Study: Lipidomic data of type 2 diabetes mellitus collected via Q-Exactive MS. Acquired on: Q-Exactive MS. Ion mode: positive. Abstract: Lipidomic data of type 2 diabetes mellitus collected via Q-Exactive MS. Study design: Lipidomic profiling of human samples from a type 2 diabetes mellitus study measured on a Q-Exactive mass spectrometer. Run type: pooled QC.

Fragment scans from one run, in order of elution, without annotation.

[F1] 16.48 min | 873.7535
86.0970 <16>  116.9683 <10>  124.9999 <7>  184.0733 <100>  185.0768 <6>  195.0361 <15>  815.6983 <9>

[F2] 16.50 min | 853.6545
86.0970 <26>  124.9999 <10>  162.9556 <9>  184.0732 <100>  794.5818 <4>  853.6596 <16>

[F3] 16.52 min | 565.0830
116.9682 <57>  118.9837 <5>  195.0360 <100>  268.9494 <7>  310.9962 <6>  329.0070 <9>  371.0540 <66>

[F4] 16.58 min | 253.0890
59.0612 <100>  108.9268 <42>  116.9682 <46>  126.9371 <7>  132.9629 <10>  168.9840 <30>  195.0361 <43>

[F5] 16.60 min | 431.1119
116.9681 <95>  134.9786 <8>  195.0360 <100>  237.0827 <83>

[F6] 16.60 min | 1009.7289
86.0970 <14>  125.0000 <10>  184.0733 <100>  815.6998 <20>

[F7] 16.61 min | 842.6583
86.0970 <6>  116.9682 <67>  184.0733 <34>  195.0360 <100>

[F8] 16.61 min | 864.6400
217.0179 <43>  670.6104 <100>  671.6133 <19>

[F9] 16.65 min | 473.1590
59.0610 <6>  92.0203 <11>  116.9682 <100>  134.9787 <8>  195.0361 <91>  237.0829 <88>  413.2639 <8>

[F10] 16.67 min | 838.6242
86.0970 <20>  146.9817 <18>  184.0731 <7>  217.0178 <63>  644.5949 <100>  645.5983 <17>  654.6163 <17>  655.6175 <12>  778.6058 <6>  779.6076 <5>

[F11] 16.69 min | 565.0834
116.9682 <64>  195.0360 <100>  268.9492 <7>  310.9968 <5>  329.0066 <9>  371.0540 <63>

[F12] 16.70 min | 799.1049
184.0732 <21>  217.0179 <100>  411.0468 <25>

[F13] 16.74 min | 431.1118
116.9682 <88>  134.9785 <7>  152.9895 <4>  195.0361 <100>  237.0828 <89>

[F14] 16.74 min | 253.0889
59.0612 <100>  108.9268 <55>  116.9682 <49>  126.9371 <10>  132.9629 <16>  168.9839 <42>  195.0361 <43>  211.0308 <5>

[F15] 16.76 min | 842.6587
86.0970 <6>  116.9682 <64>  124.9999 <4>  184.0733 <45>  195.0361 <100>

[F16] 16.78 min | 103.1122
53.0031 <36>  58.0659 <15>  59.0499 <10>  60.0452 <23>  60.0532 <12>  60.0816 <5>  61.0292 <100>  74.0971 <34>

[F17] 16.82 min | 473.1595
59.0610 <5>  92.0243 <5>  116.9682 <98>  134.9783 <8>  152.9892 <4>  195.0361 <100>  237.0827 <63>  413.2661 <10>

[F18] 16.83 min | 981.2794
73.0475 <79>  91.0579 <64>  149.0448 <31>  167.0553 <48>  221.0837 <16>  225.0427 <45>  226.0430 <8>  239.0947 <56>  240.0954 <7>  281.0504 <12>  283.0297 <10>  285.0093 <27>  286.0097 <7>  295.1033 <8>  299.0614 <100>  300.0619 <24>  344.9760 <17>  355.0694 <45>  356.0706 <15>  359.0279 <42>  360.0286 <13>  415.0365 <9>  418.9934 <6>  429.0886 <48>  430.0887 <21>  503.1070 <29>  504.1081 <15>  981.2809 <7>

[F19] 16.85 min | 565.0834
116.9682 <64>  118.9840 <4>  195.0360 <100>  268.9495 <7>  310.9961 <5>  329.0069 <9>  371.0541 <66>

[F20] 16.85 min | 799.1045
184.0734 <12>  217.0178 <100>  411.0467 <24>

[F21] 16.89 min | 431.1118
116.9682 <96>  134.9786 <7>  152.9894 <4>  195.0361 <100>  237.0827 <74>

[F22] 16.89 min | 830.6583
86.0969 <8>  116.9681 <69>  124.9998 <5>  184.0732 <52>  195.0359 <100>

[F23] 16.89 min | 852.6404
184.0732 <13>  217.0179 <68>  658.6106 <100>  659.6140 <18>

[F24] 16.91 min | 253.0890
59.0612 <100>  108.9269 <63>  116.9682 <52>  126.9372 <10>  132.9630 <15>  168.9840 <44>  195.0361 <43>  211.0310 <6>

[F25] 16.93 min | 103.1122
53.0031 <33>  58.0659 <14>  59.0499 <12>  60.0452 <17>  60.0533 <9>  60.0817 <8>  61.0292 <100>  72.0816 <5>  74.0971 <36>

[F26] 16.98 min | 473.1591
59.0612 <6>  116.9682 <100>  134.9787 <7>  195.0362 <88>  237.0829 <74>  413.2650 <12>

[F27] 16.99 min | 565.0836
116.9682 <62>  195.0361 <100>  268.9498 <6>  310.9965 <6>  329.0073 <9>  371.0542 <72>

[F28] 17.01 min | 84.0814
53.0029 <31>  55.0551 <100>  72.8755 <8>  84.0813 <48>

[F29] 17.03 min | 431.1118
116.9681 <83>  134.9785 <9>  195.0360 <100>  237.0827 <78>

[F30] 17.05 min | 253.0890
59.0612 <100>  108.9268 <73>  116.9682 <50>  126.9370 <10>  132.9629 <18>  150.9554 <5>  150.9731 <4>  168.9839 <52>  195.0361 <46>  211.0309 <7>

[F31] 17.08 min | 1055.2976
73.0475 <72>  91.0578 <68>  149.0447 <25>  167.0552 <51>  221.0839 <17>  225.0426 <47>  226.0428 <7>  239.0947 <65>  240.0949 <10>  281.0500 <10>  283.0299 <12>  285.0092 <36>  286.0095 <7>  295.1030 <10>  299.0614 <100>  300.0623 <21>  344.9756 <17>  355.0695 <89>  356.0701 <26>  359.0278 <36>  360.0290 <12>  369.1198 <7>  415.0363 <9>  418.9947 <8>  429.0883 <30>  430.0904 <10>  503.1075 <21>  504.1087 <10>

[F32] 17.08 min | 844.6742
116.9681 <68>  184.0732 <19>  195.0359 <100>

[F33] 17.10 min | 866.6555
217.0177 <61>  672.6252 <100>  673.6291 <19>

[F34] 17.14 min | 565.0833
116.9682 <63>  118.9838 <4>  195.0360 <100>  268.9493 <7>  310.9966 <6>  329.0071 <8>  371.0540 <64>

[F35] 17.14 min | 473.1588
116.9682 <95>  134.9791 <8>  152.9889 <5>  195.0360 <100>  237.0826 <71>

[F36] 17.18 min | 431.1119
116.9682 <99>  134.9786 <7>  195.0361 <100>  237.0828 <89>

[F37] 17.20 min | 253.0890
59.0612 <100>  108.9268 <69>  116.9682 <48>  126.9372 <12>  132.9630 <16>  150.9560 <4>  168.9839 <50>  195.0360 <40>  211.0303 <5>

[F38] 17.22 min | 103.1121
53.0031 <22>  58.0659 <14>  59.0498 <14>  60.0453 <31>  60.0534 <6>  60.0815 <8>  61.0292 <100>  74.0973 <39>

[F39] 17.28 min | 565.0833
116.9682 <59>  184.8556 <4>  195.0360 <100>  268.9497 <7>  310.9967 <5>  329.0068 <9>  371.0540 <66>

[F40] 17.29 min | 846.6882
116.9682 <72>  184.0728 <10>  195.0360 <100>

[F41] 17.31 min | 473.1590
59.0611 <5>  92.0217 <8>  116.9681 <96>  134.9785 <10>  195.0360 <100>  237.0827 <88>  238.0857 <5>  413.2647 <9>

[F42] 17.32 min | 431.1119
116.9682 <92>  134.9785 <7>  195.0361 <100>  237.0827 <76>

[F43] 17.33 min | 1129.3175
91.0579 <69>  149.0447 <38>  167.0553 <60>  221.0840 <23>  225.0427 <65>  226.0433 <9>  239.0947 <83>  240.0951 <13>  266.9983 <7>  281.0508 <10>  283.0303 <13>  285.0092 <44>  286.0096 <8>  295.1034 <15>  299.0615 <96>  300.0618 <25>  344.9756 <23>  355.0697 <100>  356.0704 <28>  359.0280 <55>  360.0288 <15>  369.1223 <10>  415.0359 <8>  418.9944 <10>  429.0885 <76>  430.0895 <25>  503.1086 <19>  1129.3091 <8>

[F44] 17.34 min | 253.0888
59.0612 <100>  108.9268 <69>  116.9682 <53>  126.9373 <11>  132.9630 <14>  150.9736 <4>  168.9839 <52>  195.0361 <43>  211.0305 <6>

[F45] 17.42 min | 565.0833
116.9682 <56>  195.0360 <100>  268.9497 <7>  310.9966 <6>  329.0070 <10>  371.0540 <64>

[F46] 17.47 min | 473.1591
59.0611 <4>  92.0216 <7>  116.9682 <82>  134.9786 <11>  195.0360 <100>  237.0827 <75>  413.2657 <7>

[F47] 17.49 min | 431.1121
116.9682 <97>  134.9784 <7>  195.0361 <100>  237.0828 <88>

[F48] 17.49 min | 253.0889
59.0612 <100>  108.9268 <77>  116.9682 <51>  126.9373 <12>  132.9630 <16>  150.9557 <5>  150.9731 <5>  168.9839 <55>  193.0035 <4>  195.0361 <44>  211.0307 <7>

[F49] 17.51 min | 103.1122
53.0030 <47>  58.0659 <18>  59.0499 <14>  60.0452 <27>  60.0532 <14>  60.0815 <5>  61.0292 <100>  74.0971 <35>  84.0815 <4>

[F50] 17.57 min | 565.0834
116.9682 <60>  118.9839 <4>  195.0360 <100>  268.9492 <7>  310.9963 <5>  329.0065 <9>  371.0540 <68>

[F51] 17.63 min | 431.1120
116.9681 <100>  134.9785 <9>  152.9890 <4>  195.0360 <97>  237.0826 <67>
